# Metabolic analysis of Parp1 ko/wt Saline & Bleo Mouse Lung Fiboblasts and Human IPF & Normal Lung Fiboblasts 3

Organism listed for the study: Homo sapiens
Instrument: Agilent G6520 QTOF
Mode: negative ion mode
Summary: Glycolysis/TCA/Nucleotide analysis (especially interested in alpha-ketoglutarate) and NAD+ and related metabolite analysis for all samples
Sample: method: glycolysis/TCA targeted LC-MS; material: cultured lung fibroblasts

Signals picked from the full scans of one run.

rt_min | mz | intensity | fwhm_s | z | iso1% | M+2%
0.08 | 840.007 | 1.3e3 | 6 | - | - | -
0.20 | 208.070 | 1.3e3 | 7 | - | - | -
0.20 | 253.216 | 1.2e3 | 47 | - | - | -
0.20 | 293.178 | 6.7e2 | 10 | - | - | -
0.21 | 227.199 | 1.4e3 | 37 | - | - | -
0.23 | 199.170 | 9.0e2 | 18 | - | - | -
0.25 | 174.989 | 8.5e2 | 26 | - | - | -
0.25 | 262.067 | 5.8e2 | 11 | - | - | -
0.26 | 305.019 | 9.1e2 | 11 | - | - | -
0.26 | 269.250 | 8.9e2 | 11 | - | - | -
0.30 | 176.988 | 1.3e3 | 95 | - | - | -
0.30 | 380.992 | 5.6e2 | 10 | - | - | -
0.31 | 208.075 | 1.1e3 | 13 | - | - | -
0.31 | 1006.981 | 7.0e2 | 13 | - | - | -
0.33 | 387.008 | 7.1e2 | 13 | - | - | -
0.33 | 858.976 | 6.8e2 | 55 | - | - | -
0.35 | 968.995 | 1.1e3 | 24 | - | - | -
0.35 | 305.248 | 1.1e3 | 18 | - | - | -
0.35 | 345.006 | 6.9e2 | 6 | - | - | -
0.35 | 469.949 | 6.7e2 | 13 | - | - | -
0.35 | 984.977 | 6.6e2 | 4 | - | - | -
0.35 | 682.968 | 5.9e2 | 6 | - | - | -
0.36 | 242.173 | 8.8e2 | 34 | - | - | -
0.38 | 121.034 | 1.3e3 | 59 | - | - | -
0.38 | 305.015 | 1.1e3 | 19 | - | - | -
0.38 | 263.053 | 1.0e3 | 9 | - | - | -
0.38 | 942.002 | 6.0e2 | 21 | - | - | -
0.40 | 1007.997 | 1.2e3 | 36 | - | - | -
0.40 | 303.233 | 1.1e3 | 13 | - | - | -
0.40 | 201.036 | 7.7e2 | 26 | - | - | -
0.40 | 136.893 | 7.5e2 | 10 | - | - | -
0.40 | 262.062 | 6.5e2 | 20 | - | - | -
0.41 | 284.267 | 1.4e3 | 29 | - | - | -
0.46 | 183.004 | 9.2e2 | 46 | - | - | -
0.50 | 469.942 | 8.3e2 | 18 | - | - | -
0.50 | 177.039 | 6.3e2 | 18 | - | - | -
0.50 | 279.228 | 5.5e2 | 13 | - | - | -
0.55 | 311.167 | 8.3e2 | 64 | - | - | -
0.56 | 250.038 | 6.8e2 | 18 | - | - | -
0.56 | 709.943 | 6.7e2 | 13 | - | - | -
0.56 | 684.600 | 6.2e2 | 21 | - | - | -
0.56 | 136.931 | 5.5e2 | 9 | - | - | -
0.58 | 208.071 | 1.5e3 | 100 | - | - | -
0.58 | 271.087 | 6.1e2 | 21 | - | - | -
0.61 | 274.051 | 1.0e3 | 12 | - | - | -
0.65 | 187.095 | 7.6e2 | 6 | - | - | -
0.65 | 345.088 | 6.0e2 | 20 | - | - | -
0.65 | 138.017 | 5.7e2 | 14 | - | - | -
0.66 | 293.175 | 7.7e2 | 8 | - | - | -
0.68 | 340.994 | 7.2e2 | 15 | - | - | -
0.68 | 152.933 | 6.6e2 | 13 | - | - | -
0.70 | 194.908 | 8.9e2 | 23 | - | - | -
0.71 | 174.992 | 6.6e2 | 12 | - | - | -
0.71 | 725.521 | 5.5e2 | 12 | - | - | -
0.75 | 698.622 | 5.9e2 | 41 | - | - | -
0.75 | 316.060 | 5.7e2 | 36 | - | - | -
0.76 | 345.091 | 7.0e2 | 6 | - | - | -
0.78 | 269.245 | 8.9e2 | 30 | - | - | -
0.81 | 194.905 | 7.8e2 | 37 | - | - | -
0.81 | 984.997 | 5.7e2 | 9 | - | - | -
0.83 | 263.054 | 1.3e3 | 10 | - | - | -
0.83 | 325.019 | 9.2e2 | 11 | - | - | -
0.83 | 299.000 | 8.3e2 | 8 | - | - | -
0.83 | 417.073 | 8.0e2 | 15 | - | - | -
0.85 | 311.171 | 6.3e2 | 22 | - | - | -
0.88 | 279.230 | 7.0e2 | 13 | - | - | -
0.90 | 305.018 | 1.1e3 | 16 | - | - | -
0.90 | 274.049 | 9.5e2 | 12 | - | - | -
0.90 | 269.248 | 7.1e2 | 7 | - | - | -
0.90 | 174.989 | 7.0e2 | 7 | - | - | -
0.90 | 177.036 | 6.7e2 | 6 | - | - | -
0.91 | 223.021 | 8.2e2 | 33 | - | - | -
0.91 | 840.007 | 6.2e2 | 20 | - | - | -
0.93 | 423.091 | 6.5e2 | 29 | - | - | -
0.95 | 340.991 | 6.1e2 | 6 | - | - | -
0.96 | 435.086 | 9.7e2 | 17 | - | - | -
0.96 | 250.038 | 6.6e2 | 35 | - | - | -
0.98 | 299.005 | 6.3e2 | 6 | - | - | -
1.00 | 227.201 | 1.5e3 | 79 | - | - | -
1.00 | 345.083 | 6.0e2 | 14 | - | - | -
1.00 | 187.097 | 5.6e2 | 29 | - | - | -
1.01 | 199.169 | 7.4e2 | 23 | - | - | -
1.03 | 150.932 | 9.9e2 | 32 | - | - | -
1.05 | 303.228 | 8.2e2 | 22 | - | - | -
1.05 | 935.961 | 7.7e2 | 9 | - | - | -
1.05 | 330.918 | 7.7e2 | 19 | - | - | -
1.06 | 279.231 | 6.5e2 | 36 | - | - | -
1.06 | 209.067 | 5.6e2 | 34 | - | - | -
1.10 | 417.074 | 8.8e2 | 14 | - | - | -
1.10 | 129.090 | 8.5e2 | 68 | - | - | -
1.10 | 503.966 | 6.6e2 | 20 | - | - | -
1.10 | 429.009 | 5.7e2 | 8 | - | - | -
1.10 | 286.102 | 5.6e2 | 69 | - | - | -
1.13 | 223.023 | 6.8e2 | 6 | - | - | -
1.13 | 1092.140 | 5.8e2 | 6 | - | - | -
1.15 | 150.934 | 9.7e2 | 29 | - | - | -
1.15 | 435.080 | 8.8e2 | 14 | - | - | -
1.15 | 225.079 | 6.4e2 | 46 | - | - | -
1.15 | 152.932 | 6.2e2 | 45 | - | - | -
1.16 | 469.018 | 6.0e2 | 6 | - | - | -
1.20 | 210.930 | 1.2e3 | 56 | - | - | -
1.21 | 263.055 | 1.4e3 | 8 | - | - | -
1.21 | 357.934 | 7.1e2 | 6 | - | - | -
1.25 | 417.071 | 8.5e2 | 15 | - | - | -
1.25 | 171.101 | 7.8e2 | 26 | - | - | -
1.25 | 316.061 | 7.4e2 | 34 | - | - | -
1.26 | 174.991 | 8.3e2 | 11 | - | - | -
1.28 | 909.050 | 5.7e2 | 24 | - | - | -
1.30 | 345.087 | 6.6e2 | 11 | - | - | -
1.31 | 269.241 | 7.1e2 | 13 | - | - | -
1.33 | 242.176 | 7.6e2 | 37 | - | - | -
1.35 | 305.019 | 1.3e3 | 16 | - | - | -
1.35 | 269.246 | 1.1e3 | 30 | - | - | -
1.35 | 935.972 | 1.1e3 | 5 | - | - | -
1.35 | 828.985 | 9.6e2 | 28 | - | - | -
1.35 | 303.232 | 8.0e2 | 12 | - | - | -
1.35 | 1006.966 | 6.8e2 | 23 | - | - | -
1.35 | 262.060 | 6.7e2 | 11 | - | - | -
1.35 | 593.980 | 6.7e2 | 26 | - | - | -
1.35 | 960.978 | 5.8e2 | 11 | - | - | -
1.35 | 882.999 | 5.6e2 | 24 | - | - | -
1.36 | 796.022 | 1.2e3 | 26 | - | - | -
1.36 | 347.008 | 1.1e3 | 26 | - | - | -
1.36 | 1176.234 | 1.1e3 | 18 | 1 | 57 | -
1.36 | 305.247 | 1.0e3 | 12 | - | - | -
1.36 | 999.010 | 9.8e2 | 15 | - | - | -
1.36 | 183.003 | 9.7e2 | 20 | - | - | -
1.36 | 994.025 | 7.8e2 | 64 | - | - | -
1.36 | 345.011 | 7.8e2 | 18 | - | - | -
1.36 | 1092.134 | 7.3e2 | 19 | - | - | -
1.36 | 469.944 | 6.8e2 | 16 | - | - | -
1.36 | 322.963 | 6.4e2 | 20 | - | - | -
1.36 | 984.996 | 6.3e2 | 22 | - | - | -
1.36 | 882.015 | 6.2e2 | 28 | - | - | -
1.36 | 1006.980 | 6.1e2 | 44 | - | - | -
1.36 | 469.014 | 6.0e2 | 6 | - | - | -
1.36 | 201.037 | 5.9e2 | 15 | - | - | -
1.38 | 999.019 | 1.1e3 | 34 | - | - | -
1.38 | 709.944 | 7.8e2 | 17 | - | - | -
1.38 | 984.983 | 5.6e2 | 12 | - | - | -
1.40 | 121.033 | 1.2e3 | 31 | - | - | -
1.40 | 387.019 | 7.8e2 | 18 | - | - | -
1.43 | 684.604 | 7.5e2 | 41 | 1 | 51 | -
1.46 | 274.051 | 1.2e3 | 30 | - | - | -
1.46 | 130.089 | 7.3e2 | 8 | - | - | -
1.46 | 1005.009 | 5.7e2 | 34 | - | - | -
1.48 | 449.100 | 5.8e2 | 21 | - | - | -
1.50 | 305.017 | 1.1e3 | 38 | - | - | -
1.50 | 1008.007 | 8.9e2 | 7 | - | - | -
1.50 | 262.063 | 7.0e2 | 18 | - | - | -
1.50 | 935.958 | 6.1e2 | 6 | - | - | -
1.51 | 113.021 | 9.2e2 | 56 | - | - | -
1.51 | 129.093 | 5.9e2 | 8 | - | - | -
1.53 | 435.083 | 9.0e2 | 15 | - | - | -
1.53 | 345.088 | 6.6e2 | 7 | - | - | -
1.53 | 211.065 | 5.7e2 | 18 | - | - | -
1.55 | 263.052 | 1.1e3 | 27 | - | - | -
1.55 | 293.178 | 8.3e2 | 45 | - | - | -
1.55 | 183.006 | 7.8e2 | 6 | - | - | -
1.55 | 116.073 | 5.9e2 | 52 | - | - | -
1.56 | 232.925 | 7.8e2 | 30 | - | - | -
1.56 | 94.924 | 5.7e2 | 37 | - | - | -
1.58 | 209.065 | 6.0e2 | 6 | - | - | -
1.61 | 258.922 | 1.1e3 | 7 | - | - | -
1.61 | 330.920 | 6.8e2 | 18 | - | - | -
1.61 | 92.927 | 5.8e2 | 19 | - | - | -
1.63 | 151.051 | 1.0e3 | 14 | - | - | -
1.63 | 469.942 | 7.2e2 | 12 | - | - | -
1.63 | 152.930 | 6.5e2 | 10 | - | - | -
1.63 | 211.062 | 6.5e2 | 8 | - | - | -
1.65 | 183.003 | 9.5e2 | 12 | - | - | -
1.65 | 387.012 | 7.4e2 | 18 | - | - | -
1.65 | 340.997 | 7.2e2 | 10 | - | - | -
1.65 | 603.959 | 7.0e2 | 20 | - | - | -
1.65 | 311.165 | 6.9e2 | 12 | - | - | -
1.65 | 984.993 | 6.0e2 | 16 | - | - | -
1.66 | 417.075 | 6.5e2 | 8 | - | - | -
1.68 | 199.169 | 7.7e2 | 34 | - | - | -
1.68 | 250.041 | 6.8e2 | 32 | - | - | -
1.70 | 695.314 | 6.5e2 | 10 | 1 | 52 | -
1.70 | 380.990 | 6.2e2 | 8 | - | - | -
1.70 | 698.619 | 5.6e2 | 33 | - | - | -
1.73 | 695.307 | 8.9e2 | 7 | 1 | 38 | -
1.73 | 671.267 | 8.7e2 | 6 | - | - | -
1.75 | 235.181 | 1.2e3 | 13 | - | - | -
1.75 | 1008.005 | 9.8e2 | 7 | - | - | -
1.75 | 239.060 | 5.8e2 | 7 | - | - | -
1.75 | 596.523 | 5.8e2 | 5 | - | - | -
1.76 | 174.992 | 7.6e2 | 9 | - | - | -
1.76 | 269.243 | 6.7e2 | 15 | - | - | -
1.76 | 417.319 | 6.7e2 | 4 | - | - | -
1.76 | 303.232 | 6.6e2 | 22 | - | - | -
1.78 | 239.158 | 1.5e3 | 5 | - | - | -
1.78 | 445.186 | 1.0e3 | 7 | - | - | -
1.81 | 271.085 | 9.6e2 | 37 | - | - | -
1.81 | 209.070 | 6.4e2 | 37 | - | - | -
1.85 | 388.132 | 6.0e2 | 11 | - | - | -
1.86 | 339.031 | 7.9e2 | 8 | - | - | -
1.86 | 556.317 | 7.5e2 | 6 | - | - | -
1.86 | 661.374 | 6.6e2 | 9 | - | - | -
